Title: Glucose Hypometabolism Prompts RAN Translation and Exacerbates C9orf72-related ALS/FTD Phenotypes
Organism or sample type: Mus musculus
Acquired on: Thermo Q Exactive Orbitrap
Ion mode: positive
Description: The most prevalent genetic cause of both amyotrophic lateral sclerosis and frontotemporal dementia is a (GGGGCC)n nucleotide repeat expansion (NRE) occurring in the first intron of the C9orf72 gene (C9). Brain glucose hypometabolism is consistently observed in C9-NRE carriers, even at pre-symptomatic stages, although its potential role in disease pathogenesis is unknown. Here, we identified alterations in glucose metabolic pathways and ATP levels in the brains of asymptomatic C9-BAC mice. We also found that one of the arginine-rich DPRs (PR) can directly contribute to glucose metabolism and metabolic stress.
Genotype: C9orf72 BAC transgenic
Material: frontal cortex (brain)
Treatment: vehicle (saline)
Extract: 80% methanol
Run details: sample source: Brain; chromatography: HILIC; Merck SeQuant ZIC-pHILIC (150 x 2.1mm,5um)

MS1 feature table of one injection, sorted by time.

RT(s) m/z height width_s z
778 199.131 2.3e4 12 -
779 163.127 4.4e4 14 -
779 308.075 4.1e4 26 -
779 163.139 3.5e4 27 -
779 374.154 2.6e4 25 -
781 431.175 4.1e4 14 -
782 346.123 6.7e4 13 -
782 161.078 3.6e4 56 -
782 209.128 2.5e4 18 -
782 354.283 2.2e4 99 -
783 189.149 9.5e4 14 -
783 309.164 8.7e4 20 -
783 117.102 6.0e4 375 -
783 405.160 4.4e4 14 -
783 161.128 4.2e4 18 -
783 506.004 4.0e4 14 -
783 140.034 2.5e4 183 -
783 623.954 2.3e4 10 -
784 710.076 1.0e5 33 -
784 710.362 5.1e4 26 -
784 462.040 3.9e4 15 -
784 225.195 2.0e4 49 -
786 727.120 1.9e5 9 1
786 710.219 8.7e4 25 -
786 442.040 6.2e4 12 -
786 329.073 5.2e4 11 -
786 828.421 4.8e4 23 -
786 749.102 4.6e4 10 -
786 422.104 4.2e4 9 -
786 522.007 4.0e4 11 -
786 164.081 3.5e4 101 -
786 408.027 3.2e4 15 -
786 230.139 3.0e4 138 -
786 621.066 2.7e4 12 -
786 134.060 2.5e4 319 -
786 234.169 2.4e4 309 -
786 484.022 2.3e4 6 -
786 232.117 2.2e4 74 -
786 279.158 2.1e4 38 -
787 709.933 1.1e5 29 -
787 262.050 6.6e4 19 -
787 366.095 5.5e4 12 -
787 417.159 5.2e4 11 -
787 402.019 4.4e4 12 -
787 575.151 2.8e4 9 -
787 153.040 2.4e4 10 -
787 554.076 2.4e4 12 -
787 133.075 2.2e4 143 -
787 91.014 2.1e4 5 -
788 190.156 1.2e5 16 -
788 144.138 8.5e4 47 -
788 186.123 8.4e4 365 -
788 519.177 5.8e4 24 -
788 298.186 5.2e4 25 -
788 212.105 5.1e4 34 -
788 710.506 4.2e4 15 -
788 127.039 4.0e4 14 -
788 621.692 3.6e4 21 -
788 323.089 3.5e4 11 -
788 313.174 2.5e4 44 -
788 260.033 2.2e4 6 -
788 148.073 2.1e4 42 -
789 243.026 9.3e4 17 -
789 828.254 5.7e4 28 -
789 212.084 5.6e4 57 -
789 624.092 3.8e4 7 -
789 930.116 3.7e4 9 -
789 291.117 3.4e4 11 -
789 195.087 3.0e4 138 -
789 149.080 2.4e4 42 -
789 214.028 2.3e4 6 -
789 269.106 2.3e4 24 -
789 161.091 2.1e4 69 -
789 118.065 2.0e4 89 -
790 178.992 7.0e4 14 -
790 225.015 5.7e4 11 -
790 567.060 5.5e4 15 -
790 302.062 5.1e4 12 -
790 423.038 4.4e4 14 -
790 205.154 4.2e4 21 -
790 157.133 3.5e4 351 -
790 216.160 2.9e4 321 -
790 262.039 2.8e4 18 -
790 131.089 2.5e4 34 -
790 952.096 2.4e4 7 -
790 140.010 2.2e4 19 -
792 589.042 1.4e5 14 1
792 709.790 9.9e4 10 -
792 621.192 4.7e4 12 -
792 252.143 4.6e4 82 -
792 709.645 3.5e4 42 -
792 163.138 2.7e4 9 -
792 180.065 2.0e4 11 -
792 191.081 1.9e4 32 -
793 278.062 3.7e5 17 1
793 359.083 3.6e5 10 -
793 191.065 1.1e5 11 -
793 119.089 9.1e4 360 -
793 538.081 8.9e4 12 -
793 198.075 5.9e4 11 -
793 334.123 5.9e4 14 -
793 215.093 3.0e4 95 -
793 665.036 2.9e4 14 -
793 215.102 2.6e4 12 -
793 213.047 2.5e4 6 -
793 198.036 2.0e4 11 -
793 216.122 2.0e4 14 -
794 283.018 8.4e4 20 -
794 621.442 5.7e4 19 -
794 163.125 3.7e4 48 -
794 205.081 3.5e4 13 -
794 611.024 2.6e4 14 -
794 186.112 2.5e4 308 -
794 405.198 2.2e4 23 -
794 146.117 1.9e4 5 -
795 621.317 8.4e4 28 -
795 228.195 6.7e4 356 -
795 212.085 5.5e4 46 -
795 190.097 5.1e4 54 -
795 147.055 2.8e4 332 -
795 333.056 2.0e4 14 -
795 225.122 1.9e4 41 -
797 120.102 9.1e4 198 -
797 351.067 3.1e4 25 -
797 168.076 2.5e4 123 -
797 240.142 2.5e4 57 -
797 186.148 2.2e4 304 -
797 132.071 2.0e4 6 -
797 177.065 2.0e4 9 -
798 183.061 2.1e4 67 -
799 147.112 3.4e4 28 -
799 225.195 2.1e4 141 -
799 160.060 2.0e4 9 -
801 248.087 1.1e5 10 -
801 138.066 3.1e4 330 -
801 136.021 2.7e4 142 -
801 828.587 2.6e4 13 -
801 147.983 2.5e4 184 -
801 193.097 2.4e4 62 -
801 208.132 2.3e4 324 -
801 196.117 2.0e4 13 -
802 508.001 1.3e5 22 -
802 277.086 1.0e5 14 -
802 744.080 5.6e4 14 -
802 277.081 3.8e4 12 -
802 163.127 3.3e4 17 -
802 300.890 2.9e4 22 -
803 262.906 3.7e4 27 -
803 419.042 2.7e4 9 -
803 101.096 2.0e4 12 -
804 299.084 3.8e5 12 1
804 278.099 9.5e4 13 -
804 260.076 7.1e4 13 -
804 320.107 4.9e4 12 -
804 321.065 3.8e4 10 -
804 315.057 3.6e4 10 -
804 214.070 3.3e4 13 -
804 163.139 3.3e4 20 -
804 129.146 2.2e4 85 -
804 187.096 2.1e4 22 -
806 488.189 1.1e5 13 1
806 621.567 5.6e4 47 -
806 173.164 2.1e4 99 -
807 235.912 3.6e4 112 -
807 96.063 2.4e4 203 -
808 163.139 3.4e4 14 -
808 288.046 3.0e4 15 -
808 84.057 2.3e4 80 -
811 172.169 5.9e4 359 -
811 127.061 3.7e4 259 -
811 130.122 3.1e4 333 -
811 182.031 2.3e4 74 -
811 262.039 2.0e4 6 -
812 305.000 3.5e4 13 -
812 402.976 2.4e4 9 -
813 194.153 3.1e4 115 -
813 290.097 3.1e4 24 -
813 149.023 1.9e4 19 -
815 308.083 6.0e4 6 -
815 285.068 2.6e4 9 -
815 827.752 2.4e4 12 -
815 684.200 2.0e4 39 -
816 827.920 4.6e4 14 -
816 828.588 3.7e4 12 -
816 657.120 2.8e4 14 -
816 199.038 2.4e4 292 -
816 146.117 2.1e4 35 -
817 375.113 1.2e5 13 -
817 170.092 6.6e4 157 -
817 212.086 5.0e4 30 -
817 176.037 3.1e4 16 -
817 710.506 2.4e4 16 -
819 635.139 1.8e5 14 1
819 212.081 2.4e4 12 -
819 559.156 2.1e4 23 -
820 828.087 6.8e4 13 -
820 340.080 4.4e4 13 -
820 315.157 3.3e4 20 -
821 274.013 3.9e4 17 -
821 200.164 2.1e4 221 -
822 306.092 6.0e4 14 -
822 746.095 3.0e4 16 -
824 249.071 2.1e5 12 1
824 212.105 3.5e4 9 -
824 271.053 3.3e4 9 -
825 188.139 2.8e4 18 -
826 655.167 4.0e4 12 -
826 192.050 2.6e4 9 -
826 104.992 2.2e4 31 -
830 183.974 5.7e4 58 -
830 157.080 4.3e4 42 -
830 217.106 3.7e4 90 -
830 509.153 3.1e4 16 -
830 347.228 2.9e4 26 -
830 125.090 2.5e4 105 -
832 230.124 5.9e4 40 -
832 210.169 2.6e4 123 -
832 184.107 1.9e4 50 -
833 232.169 2.0e4 58 -
834 142.948 1.3e5 57 -
834 304.024 2.3e4 12 -
836 193.143 5.4e4 99 -
837 189.134 3.9e5 18 1
837 334.034 2.9e4 14 -
837 569.079 2.5e4 12 -
837 621.442 2.4e4 10 -
837 158.922 2.3e4 49 -
838 163.125 3.9e4 57 -
840 115.086 2.5e5 23 -
840 195.122 1.7e5 87 -
840 168.122 1.5e5 333 -
840 203.150 7.7e4 22 -
840 117.065 4.3e4 361 -
840 260.019 2.0e4 8 -
840 261.120 2.0e4 27 -
840 173.078 1.9e4 25 -
841 590.087 9.8e4 14 -
841 428.035 5.6e4 30 -
841 212.148 5.0e4 81 -
841 143.117 2.4e4 304 -
841 70.065 2.2e4 25 -
841 209.138 2.0e4 50 -
842 654.059 4.0e4 14 -
842 542.126 3.4e4 8 -
842 257.098 3.2e4 56 -
842 180.101 3.0e4 321 -
842 235.117 2.6e4 65 -
842 251.184 2.6e4 322 -
842 214.144 2.0e4 63 -
843 241.154 6.1e4 163 -
843 156.101 3.5e4 331 -
843 231.133 3.0e4 177 -
843 70.128 3.0e4 8 -
843 75.100 2.4e4 304 -
845 452.149 6.0e4 13 -
845 259.091 4.4e4 13 -
845 123.594 3.8e4 23 -
845 163.086 2.0e4 45 -
846 349.060 1.0e5 13 -
846 609.186 5.8e4 9 -
846 612.179 5.7e4 13 -
846 437.186 4.9e4 11 -
846 447.037 4.4e4 15 -
846 247.177 3.0e4 15 -
846 141.102 2.9e4 315 -
846 149.117 1.9e4 86 -
847 408.160 3.5e5 13 1
847 538.166 2.9e5 13 1
847 363.149 1.2e5 13 -
847 475.202 1.1e5 11 1
847 70.128 6.7e4 6 -
847 451.165 6.2e4 11 -
847 366.149 5.3e4 13 -
847 626.213 4.9e4 6 -
847 647.142 4.6e4 8 -
847 157.097 4.5e4 370 -
847 378.186 4.4e4 14 -
847 241.081 3.6e4 11 -
847 350.154 3.3e4 13 -
847 235.080 2.8e4 32 -
847 136.039 2.3e4 14 -
847 154.060 2.0e4 129 -
847 76.273 2.0e4 9 -
848 287.086 1.7e5 13 1
848 322.123 1.1e5 11 -
848 775.209 1.1e5 19 1
848 149.063 1.0e5 13 -
848 158.044 6.0e4 13 -
848 269.076 4.4e4 10 -
848 516.184 3.2e4 9 -
848 270.119 3.0e4 27 -
848 88.039 2.0e4 8 -
848 392.165 2.0e4 9 -
850 667.080 1.3e5 15 1
850 250.050 5.3e4 22 -
850 214.179 3.4e4 236 -
850 567.176 2.9e4 8 -
850 259.189 2.4e4 197 -
850 681.089 2.3e4 6 -
850 537.164 2.1e4 264 -
850 389.075 2.1e4 8 -
851 212.105 4.0e4 15 -
851 320.108 3.8e4 13 -
851 621.443 3.0e4 18 -
851 143.126 2.3e4 205 -
852 376.999 1.5e5 11 -
852 158.117 9.5e4 373 -
852 186.185 6.0e4 366 -
852 165.102 2.8e4 324 -
854 245.076 1.0e5 11 -
854 714.641 3.0e4 18 -
854 152.099 2.0e4 125 -
855 388.108 7.0e4 28 2
855 260.171 4.6e4 14 -
855 285.068 4.4e4 10 -
855 212.086 4.0e4 39 -
855 621.567 2.2e4 9 -
855 126.074 2.2e4 320 -
856 218.149 8.7e4 14 -
856 372.215 7.4e4 13 -
856 828.086 3.9e4 29 3
856 145.133 3.2e4 324 -
856 145.108 3.1e4 28 -
856 398.981 2.2e4 8 -
856 190.162 2.0e4 10 -
857 72.081 1.1e5 21 -
857 162.125 1.0e5 14 -
857 161.122 9.7e4 13 -
857 183.110 7.7e4 13 -
857 161.119 3.6e4 19 -
857 119.081 2.5e4 205 -
857 684.200 2.3e4 140 -
859 249.071 2.6e5 13 1
859 291.081 1.3e5 12 -
859 161.121 1.1e5 14 -
859 161.133 6.3e4 17 -
859 156.138 5.7e4 372 -
859 313.063 5.6e4 12 -
859 271.053 4.5e4 10 -
859 163.125 3.6e4 12 -
859 154.049 2.8e4 318 -
860 714.557 2.7e4 18 3
860 373.320 2.0e4 52 -
861 487.993 2.3e4 10 -
863 308.019 8.5e4 12 -
863 714.724 5.5e4 18 -
863 714.808 4.7e4 18 -
864 466.012 8.9e4 16 -
864 184.096 3.6e4 204 -
864 163.126 3.5e4 18 -
864 174.112 3.0e4 330 -
864 246.133 2.2e4 21 -
864 240.142 2.1e4 124 -
864 309.128 2.0e4 39 -
865 225.071 3.2e4 291 -
866 606.082 2.9e5 13 1
866 259.020 4.0e4 17 -
866 166.049 2.8e4 92 -
866 170.117 2.4e4 134 -
866 134.081 2.4e4 65 -
868 277.031 5.0e4 16 -
868 628.064 3.8e4 13 -
868 262.050 2.7e4 13 -
868 308.075 2.2e4 15 -
869 360.011 8.6e4 13 -
869 355.055 5.5e4 12 -
869 299.013 2.0e4 12 -
870 142.938 9.1e4 13 -
870 262.887 3.0e4 9 -
870 257.931 2.1e4 7 -
870 311.089 2.0e4 24 -
872 183.964 8.2e4 12 -
872 356.074 7.9e4 11 -
872 194.048 5.8e4 12 -
872 294.057 3.1e4 17 -
872 133.075 2.1e4 31 -
873 164.920 4.2e4 15 -
873 308.071 2.6e4 26 -
873 262.896 2.0e4 11 -
877 295.058 6.5e4 11 -
877 689.119 3.6e4 13 -
877 248.076 2.8e4 11 -
877 742.199 2.0e4 11 -
880 131.162 1.5e5 380 -
881 174.123 4.7e4 17 -
881 330.057 2.2e4 8 -
882 325.159 4.2e4 15 -
885 527.032 7.1e4 14 -
885 222.005 1.9e4 16 -
886 406.144 7.1e4 17 -
886 169.097 3.7e4 7 -
888 159.112 1.2e5 389 -
888 133.075 2.5e4 16 -
889 360.067 1.7e5 13 -
890 232.165 2.3e5 13 1
890 246.155 4.6e4 16 -
890 270.147 4.5e4 175 -
890 289.052 2.2e4 17 -
892 147.104 3.0e4 18 -
892 147.124 2.5e4 8 -
